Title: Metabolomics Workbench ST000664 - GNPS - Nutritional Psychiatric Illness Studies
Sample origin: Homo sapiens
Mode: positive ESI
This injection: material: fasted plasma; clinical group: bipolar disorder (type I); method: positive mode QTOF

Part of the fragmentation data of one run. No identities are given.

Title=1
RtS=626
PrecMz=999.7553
MZ	Rel. Int.
116.968	41
195.036	999
939.740	38
999.745	895

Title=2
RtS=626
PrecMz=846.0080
MZ	Rel. Int.
184.071	112
245.224	155
369.345	349
369.357	159
523.469	189
545.440	77
546.456	232
547.468	999
548.480	232
549.484	993
550.492	155
551.490	291
551.516	78
553.234	155
572.465	525
573.482	686
574.473	79
574.490	40
575.491	852
578.512	199
599.477	162
600.501	243
601.493	162
601.523	324
603.520	81
787.592	927
787.646	324

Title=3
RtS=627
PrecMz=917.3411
MZ	Rel. Int.
611.873	100
612.881	954
613.888	613
614.889	59
917.335	999

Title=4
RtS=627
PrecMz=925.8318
MZ	Rel. Int.
203.180	61
269.226	61
270.231	31
287.237	91
288.239	47
313.260	113
314.265	58
337.272	32
339.288	98
340.290	50
341.304	48
550.483	45
551.500	113
552.501	177
575.499	53
576.502	78
577.515	514
578.518	767
601.514	34
602.518	63
603.531	547
604.534	999
605.544	40
606.550	78
623.495	98
624.500	201
625.514	269
626.518	546
627.529	103
628.534	234
651.530	244
652.532	552
654.550	31
890.761	65
908.771	782
922.821	61

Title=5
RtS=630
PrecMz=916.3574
MZ	Rel. Int.
59.064	108
610.867	92
611.875	999
612.882	897
613.887	350
614.889	38

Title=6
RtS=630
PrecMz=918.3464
MZ	Rel. Int.
612.882	147
613.887	999
614.893	142
918.343	846

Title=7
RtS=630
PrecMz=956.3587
MZ	Rel. Int.
59.063	52
100.113	89
565.501	11
575.501	23
576.511	18
577.503	12
577.523	17
578.530	15
601.512	21
602.519	29
608.568	13
611.872	13
612.885	56
613.884	186
614.888	48
673.499	44
682.603	25
699.560	12
762.613	24
920.813	12
921.827	18
939.790	14
953.682	18
956.351	999

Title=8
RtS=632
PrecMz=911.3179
MZ	Rel. Int.
563.489	44
564.490	56
578.511	90
605.556	42
605.825	33
605.855	33
606.842	543
607.850	809
608.857	967
609.856	438
609.888	42
610.865	394
611.869	282
612.876	253
613.888	139
623.502	42
625.504	159
628.541	68
829.711	161
853.712	40
892.783	41
905.742	999
905.792	39
905.806	31
908.378	41

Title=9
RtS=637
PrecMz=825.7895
MZ	Rel. Int.
523.468	71
524.472	121
551.500	517
552.504	999
579.530	45
580.534	109

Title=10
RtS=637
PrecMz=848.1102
MZ	Rel. Int.
547.462	44
548.460	44
549.486	587
550.492	95
551.499	426
552.504	241
573.497	56
574.493	83
575.502	999
576.500	82
577.515	284
603.530	152
830.692	33
831.726	35

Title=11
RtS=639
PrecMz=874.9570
MZ	Rel. Int.
551.500	40
575.500	984
577.515	864
601.515	999
603.530	119
857.755	140

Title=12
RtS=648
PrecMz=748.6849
MZ	Rel. Int.
83.087	35
100.113	513
161.135	28
184.073	27
259.238	35
319.193	211
320.195	213
338.212	23
369.347	259
370.356	286
379.216	177
380.214	49
748.688	999

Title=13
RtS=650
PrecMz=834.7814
MZ	Rel. Int.
184.072	42
369.346	32
535.503	230
537.521	663
549.480	53
561.519	999
563.533	217
575.499	200
577.509	58
589.545	113
774.568	56
817.753	125
834.779	879

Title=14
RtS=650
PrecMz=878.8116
MZ	Rel. Int.
239.237	35
265.253	51
549.484	37
551.500	158
577.512	918
578.523	34
579.527	837
603.603	35
605.543	999
607.554	70
861.783	81
875.987	63
878.805	540

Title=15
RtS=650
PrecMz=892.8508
MZ	Rel. Int.
551.500	30
563.501	40
577.513	999
578.516	86
579.526	150
590.515	71
591.527	224
592.533	356
593.542	941
594.549	40
595.555	55
603.526	53
604.532	169
605.540	328
607.555	66
618.551	91
619.559	828
621.579	30
875.793	42

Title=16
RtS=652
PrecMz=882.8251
MZ	Rel. Int.
551.498	23
552.503	69
553.505	77
578.516	34
579.523	87
580.530	148
581.533	148
582.539	106
583.544	60
606.551	27
607.555	113
608.560	227
609.566	198
882.822	999

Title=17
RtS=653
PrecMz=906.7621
MZ	Rel. Int.
265.252	30
576.504	37
577.515	474
578.520	129
579.523	124
603.531	265
604.535	682
605.540	898
606.549	903
607.554	999
608.566	109
609.569	114
631.562	54
632.565	159
633.575	497
889.807	105
903.915	41

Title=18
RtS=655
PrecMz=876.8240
MZ	Rel. Int.
575.500	113
577.515	999
579.531	88
603.531	745
859.766	41

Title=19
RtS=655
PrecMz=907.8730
MZ	Rel. Int.
577.515	374
578.520	643
579.521	59
580.525	41
603.532	62
604.535	268
605.540	565
606.547	750
607.556	926
608.561	999
609.571	70
610.572	54
632.565	43
633.576	315
634.581	600
890.815	57
904.916	35

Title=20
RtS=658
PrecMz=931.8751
MZ	Rel. Int.
573.478	45
574.485	64
575.497	66
576.502	96
577.517	42
578.521	66
601.510	185
602.516	383
603.530	228
604.533	427
605.547	70
606.547	142
607.560	42
608.564	97
629.544	187
630.548	375
631.561	456
632.564	999
633.576	239
634.580	513
636.594	52
657.575	107
658.579	259
660.595	70
896.811	37
914.818	231

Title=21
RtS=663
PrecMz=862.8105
MZ	Rel. Int.
561.521	66
563.536	926
565.552	329
575.498	95
577.516	170
589.551	999
591.568	93
603.534	80
617.580	30
845.786	177
862.810	982

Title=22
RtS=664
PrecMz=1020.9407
MZ	Rel. Int.
161.133	8
203.190	6
363.325	6
369.351	175
370.353	112
551.499	29
577.512	13
645.565	9
652.582	8
673.601	14
675.626	7
721.618	7
732.666	10
737.694	12
738.700	18
747.671	9
886.802	8
935.776	8
935.806	6
937.793	9
938.816	194
960.728	7
961.746	7
1003.824	10
1003.872	15
1020.936	999

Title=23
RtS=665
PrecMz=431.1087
MZ	Rel. Int.
116.969	176
195.036	759
237.083	999
431.113	91

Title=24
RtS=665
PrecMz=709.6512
MZ	Rel. Int.
59.064	574
369.348	19
709.654	999

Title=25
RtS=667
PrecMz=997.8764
MZ	Rel. Int.
59.063	21
599.503	12
600.494	15
698.604	12
912.799	395
937.806	19
937.842	12
939.804	46
980.865	27
997.879	999

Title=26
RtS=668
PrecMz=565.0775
MZ	Rel. Int.
195.036	216
310.996	39
329.006	109
371.053	999
565.078	112

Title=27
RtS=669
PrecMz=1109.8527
MZ	Rel. Int.
116.970	27
195.036	656
1109.855	999

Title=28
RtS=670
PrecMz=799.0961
MZ	Rel. Int.
217.017	419
393.039	35
411.043	999
587.081	36
605.069	242
799.097	109

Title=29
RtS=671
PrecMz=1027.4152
MZ	Rel. Int.
195.033	33
509.864	34
534.847	35
633.900	37
633.929	93
634.929	999
635.931	75
635.955	42
760.032	123
1027.426	796

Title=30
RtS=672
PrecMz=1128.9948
MZ	Rel. Int.
520.336	45
547.475	16
549.485	36
551.499	35
573.485	42
575.502	127
577.515	82
579.528	10
599.496	20
601.513	63
603.528	36
827.702	20
829.719	135
831.738	67
855.732	235
857.752	26
883.763	11
1111.977	54
1129.000	999

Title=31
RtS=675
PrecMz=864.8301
MZ	Rel. Int.
563.536	244
565.551	847
577.514	204
579.531	56
591.566	999
593.582	54
605.546	43
619.597	45
847.804	165
864.826	727

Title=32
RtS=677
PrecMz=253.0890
MZ	Rel. Int.
59.063	428
114.952	33
116.968	717
134.979	58
195.036	999
253.090	127

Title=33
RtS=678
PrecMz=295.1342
MZ	Rel. Int.
116.968	537
134.979	70
195.036	996
237.082	999
295.137	46

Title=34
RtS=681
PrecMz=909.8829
MZ	Rel. Int.
551.501	30
552.503	40
607.562	494
608.566	999
635.594	50
636.594	136
664.629	34

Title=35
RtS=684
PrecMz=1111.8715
MZ	Rel. Int.
116.966	38
195.035	643
253.087	27
429.377	23
966.837	56
971.760	19
986.760	29
1062.736	20
1111.870	999

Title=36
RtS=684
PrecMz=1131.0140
MZ	Rel. Int.
521.341	10
522.348	17
549.482	21
551.499	48
573.477	10
575.499	112
577.515	173
579.526	19
601.515	74
603.532	45
829.717	30
831.731	127
833.781	8
857.746	228
859.765	12
885.781	9
965.825	7
966.861	9
1113.961	16
1114.008	26
1131.014	999

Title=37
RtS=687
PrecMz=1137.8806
MZ	Rel. Int.
116.968	27
195.036	872
909.763	32
967.847	79
979.867	58
1052.836	104
1137.891	999

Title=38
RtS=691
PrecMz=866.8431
MZ	Rel. Int.
369.351	37
523.466	38
537.538	35
551.496	43
565.550	403
579.528	124
593.584	999
621.613	191
781.545	61
808.582	81
849.823	119

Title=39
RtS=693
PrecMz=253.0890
MZ	Rel. Int.
59.064	431
116.969	640
134.979	61
195.036	999
253.090	124

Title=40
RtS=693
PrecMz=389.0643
MZ	Rel. Int.
116.968	255
134.978	36
195.036	999
371.051	201
389.065	71
